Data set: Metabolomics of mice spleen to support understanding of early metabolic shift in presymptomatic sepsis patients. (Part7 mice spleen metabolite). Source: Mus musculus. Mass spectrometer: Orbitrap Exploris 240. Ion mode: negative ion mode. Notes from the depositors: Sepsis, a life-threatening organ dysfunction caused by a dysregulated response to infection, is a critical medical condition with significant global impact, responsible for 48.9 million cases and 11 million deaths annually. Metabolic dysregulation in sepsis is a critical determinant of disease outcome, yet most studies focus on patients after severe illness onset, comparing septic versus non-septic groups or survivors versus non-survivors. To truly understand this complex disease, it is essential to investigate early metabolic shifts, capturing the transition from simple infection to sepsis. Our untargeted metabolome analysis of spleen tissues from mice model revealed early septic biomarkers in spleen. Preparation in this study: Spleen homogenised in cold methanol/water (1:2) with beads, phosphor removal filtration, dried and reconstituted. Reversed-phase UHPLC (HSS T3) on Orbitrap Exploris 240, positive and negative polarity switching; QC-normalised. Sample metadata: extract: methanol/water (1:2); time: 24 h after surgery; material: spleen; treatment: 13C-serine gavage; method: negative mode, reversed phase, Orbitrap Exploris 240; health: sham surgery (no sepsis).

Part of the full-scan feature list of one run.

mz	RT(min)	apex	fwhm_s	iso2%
501.080	5.58	3.5e5	3	-
244.130	5.58	2.6e5	3	-
361.105	5.58	2.5e5	3	-
542.061	5.58	2.0e5	4	-
388.199	5.58	1.9e5	3	-
302.136	5.58	1.9e5	4	-
496.055	5.58	1.6e5	3	-
503.076	5.58	1.3e5	2	-
254.976	5.58	1.1e5	4	-
377.989	5.58	1.0e5	5	-
312.951	5.58	8.7e4	4	-
509.113	5.58	8.5e4	2	-
280.041	5.58	7.7e4	3	-
322.980	5.58	7.4e4	3	-
245.097	5.58	6.1e4	20	-
367.960	5.58	5.0e4	5	-
553.293	5.59	3.5e5	3	-
298.966	5.59	2.0e5	3	-
337.008	5.59	1.7e5	3	-
347.037	5.59	1.2e5	3	-
359.194	5.59	1.0e5	3	-
455.933	5.59	9.9e4	5	-
354.999	5.59	9.2e4	5	-
315.100	5.59	8.0e4	3	-
306.999	5.59	6.6e4	4	-
374.982	5.59	5.9e4	3	-
544.293	5.61	2.6e5	3	-
371.977	5.61	2.0e5	3	74
600.373	5.61	1.3e5	3	-
322.154	5.61	1.3e5	2	-
534.297	5.61	1.3e5	3	-
288.937	5.61	7.9e4	3	-
415.231	5.61	7.9e4	3	-
349.173	5.61	7.0e4	2	-
471.294	5.61	6.1e4	3	-
422.987	5.61	5.3e4	3	-
400.170	5.62	4.1e5	3	-
258.146	5.62	3.7e5	4	-
215.869	5.62	2.7e5	5	-
809.380	5.62	9.2e4	3	-
92.920	5.62	7.4e4	4	-
123.902	5.62	6.4e4	5	-
339.089	5.62	5.2e4	3	-
346.047	5.63	4.0e5	3	-
125.873	5.63	2.5e5	4	-
137.899	5.63	2.0e5	5	-
316.152	5.63	1.8e5	3	-
188.986	5.63	1.3e5	3	-
157.872	5.63	1.2e5	16	-
346.209	5.63	1.1e5	3	-
338.015	5.63	1.0e5	3	-
639.177	5.63	7.9e4	3	-
465.121	5.63	7.9e4	3	-
301.049	5.63	7.4e4	3	-
291.021	5.63	7.1e4	3	-
189.858	5.63	6.9e4	23	-
300.204	5.63	6.6e4	3	-
443.214	5.63	6.3e4	5	-
132.868	5.64	2.8e5	16	-
336.018	5.64	2.6e5	3	-
325.990	5.64	1.5e5	3	-
766.350	5.64	1.4e5	3	-
288.157	5.64	1.4e5	3	-
421.975	5.64	1.0e5	3	-
327.986	5.64	1.0e5	3	-
520.300	5.64	9.6e4	2	-
332.183	5.64	8.1e4	3	-
402.149	5.64	6.7e4	3	-
440.185	5.64	6.6e4	2	-
300.042	5.64	6.6e4	3	-
881.377	5.64	6.5e4	3	-
780.921	5.64	5.9e4	3	-
328.995	5.64	5.0e4	3	-
381.163	5.65	2.0e5	3	-
274.141	5.65	1.9e5	3	-
318.167	5.65	1.8e5	3	-
432.003	5.65	1.6e5	3	-
442.032	5.65	1.6e5	3	-
364.172	5.65	6.6e4	3	-
691.333	5.65	6.0e4	3	-
404.000	5.66	7.6e4	3	-
457.192	5.66	5.2e4	4	-
317.126	5.67	2.4e5	3	-
609.337	5.67	2.0e5	3	-
424.058	5.67	1.6e5	3	-
393.128	5.67	1.4e5	3	-
396.127	5.67	1.1e5	3	-
399.273	5.67	1.0e5	3	-
302.172	5.67	1.0e5	3	-
414.028	5.67	9.1e4	3	-
379.060	5.67	8.2e4	3	-
389.183	5.67	8.1e4	3	-
292.130	5.67	7.4e4	3	-
379.175	5.67	7.2e4	3	-
514.300	5.67	5.6e4	3	-
488.158	5.68	3.3e5	3	-
341.984	5.68	2.9e5	3	-
524.135	5.68	2.1e5	3	-
317.045	5.68	2.1e5	3	-
220.129	5.68	1.8e5	3	-
307.016	5.68	1.6e5	3	-
342.992	5.68	1.3e5	3	-
272.162	5.68	1.3e5	3	-
681.345	5.68	1.2e5	2	-
285.107	5.68	1.2e5	3	-
319.045	5.68	1.1e5	3	-
459.210	5.68	1.0e5	3	-
590.285	5.68	9.8e4	3	-
380.230	5.68	8.7e4	3	-
243.116	5.68	8.2e4	3	-
218.117	5.68	7.5e4	3	-
271.039	5.68	7.3e4	3	-
742.424	5.68	6.9e4	3	-
385.032	5.68	6.5e4	3	-
416.969	5.68	6.2e4	3	-
352.013	5.68	5.1e4	3	-
343.981	5.69	2.1e5	3	-
308.005	5.69	1.6e5	3	-
303.120	5.69	9.4e4	3	-
436.134	5.69	7.9e4	3	-
329.183	5.69	5.7e4	3	-
349.152	5.70	1.3e5	3	-
180.900	5.72	2.7e5	15	-
126.881	5.72	2.5e5	15	-
430.181	5.72	1.9e5	3	-
127.870	5.72	1.6e5	6	-
172.868	5.72	1.4e5	15	-
307.856	5.72	1.2e5	10	-
197.902	5.72	9.6e4	7	-
219.845	5.72	9.5e4	14	-
330.052	5.72	9.4e4	3	-
197.890	5.72	8.3e4	16	-
92.920	5.72	7.2e4	11	-
274.859	5.72	6.3e4	39	-
563.245	5.72	6.2e4	3	-
465.787	5.72	4.9e4	15	-
239.903	5.73	2.0e5	15	-
227.894	5.73	2.0e5	10	-
229.874	5.73	1.7e5	9	-
128.878	5.73	1.5e5	15	-
368.995	5.73	1.2e5	3	-
257.914	5.73	7.8e4	10	-
153.900	5.73	7.4e4	15	-
595.183	5.73	7.1e4	3	-
205.840	5.73	6.4e4	9	-
373.209	5.73	6.3e4	3	-
320.023	5.73	6.2e4	3	-
236.929	5.73	6.1e4	15	-
346.162	5.73	5.9e4	3	-
344.183	5.74	2.8e5	3	-
358.123	5.74	2.7e5	3	-
389.053	5.74	2.7e5	3	-
207.931	5.74	2.1e5	16	-
379.024	5.74	1.8e5	3	-
338.184	5.74	1.7e5	3	-
452.177	5.74	1.2e5	3	-
101.941	5.74	9.9e4	17	-
344.055	5.74	9.8e4	3	-
370.992	5.74	8.2e4	3	-
374.160	5.74	7.7e4	3	-
896.998	5.74	7.3e4	3	-
432.160	5.74	7.0e4	3	-
904.516	5.75	3.5e5	3	-
580.286	5.75	2.9e5	3	-
217.866	5.75	1.7e5	10	-
211.918	5.75	1.3e5	10	-
483.221	5.75	8.4e4	3	-
248.887	5.75	8.0e4	9	-
371.266	5.75	7.6e4	3	-
231.871	5.75	6.6e4	9	-
162.839	5.76	3.8e5	15	-
136.910	5.76	3.0e5	15	-
487.119	5.76	1.6e5	3	-
387.102	5.76	1.5e5	3	-
424.058	5.76	1.1e5	3	-
414.029	5.76	8.7e4	3	-
134.988	5.76	7.5e4	10	-
221.843	5.76	7.1e4	9	-
238.858	5.76	7.1e4	22	-
193.877	5.76	7.0e4	9	-
361.117	5.76	6.0e4	3	-
436.121	5.76	5.3e4	3	-
314.172	5.76	5.0e4	3	-
373.123	5.77	1.5e5	3	-
309.109	5.77	9.7e4	3	-
357.214	5.77	8.2e4	3	-
393.128	5.77	7.1e4	3	-
349.026	5.77	7.0e4	3	-
369.031	5.77	6.9e4	3	-
377.044	5.77	6.5e4	5	-
358.047	5.77	5.7e4	3	-
359.055	5.77	5.4e4	3	-
391.112	5.77	5.1e4	5	-
290.115	5.78	1.9e5	3	-
593.311	5.78	1.7e5	3	-
403.068	5.78	1.7e5	3	-
358.198	5.78	1.6e5	3	-
372.139	5.78	1.2e5	3	-
393.040	5.78	1.1e5	4	-
410.205	5.78	1.1e5	3	-
